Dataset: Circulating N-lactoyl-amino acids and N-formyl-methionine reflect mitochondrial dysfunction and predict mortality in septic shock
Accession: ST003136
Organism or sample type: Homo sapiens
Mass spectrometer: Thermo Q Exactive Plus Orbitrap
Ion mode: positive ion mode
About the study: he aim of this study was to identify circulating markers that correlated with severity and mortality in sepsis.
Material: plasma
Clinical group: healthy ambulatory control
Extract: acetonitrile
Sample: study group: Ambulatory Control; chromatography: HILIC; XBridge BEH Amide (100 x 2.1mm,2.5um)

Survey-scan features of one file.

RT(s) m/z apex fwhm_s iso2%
192 173.123 9.6e4 7 -
193 114.058 7.7e5 12 -
193 370.171 3.7e5 7 -
193 603.265 3.1e5 11 -
193 290.175 2.9e5 5 -
193 397.244 1.8e5 6 -
193 82.945 1.6e5 14 -
193 256.300 1.4e5 109 -
193 92.037 1.1e5 51 -
193 113.037 7.8e4 5 -
194 114.106 6.9e5 12 -
194 152.022 3.8e5 8 -
194 99.043 1.9e5 12 -
194 297.122 1.9e5 8 -
194 258.108 1.8e5 11 -
195 172.119 8.7e5 11 -
195 213.134 1.1e5 8 -
197 339.141 5.1e5 11 -
197 86.071 3.7e5 9 -
197 226.082 3.3e5 12 -
197 371.166 3.0e5 9 -
197 104.107 2.1e5 17 -
197 208.133 1.6e5 8 -
197 302.196 1.6e5 11 -
197 279.131 1.6e5 9 -
197 268.104 1.5e5 13 -
197 358.258 1.2e5 14 -
197 604.268 1.1e5 9 -
197 71.048 8.1e4 13 -
198 112.050 4.0e5 13 -
198 111.055 1.3e5 66 -
198 155.093 1.1e5 12 -
199 114.074 6.7e5 12 -
199 330.227 2.1e5 10 -
199 102.066 8.7e4 8 -
199 491.210 7.8e4 17 -
200 114.053 7.4e5 7 -
200 114.081 7.0e5 7 -
200 114.076 5.2e5 5 -
200 114.055 3.1e5 7 -
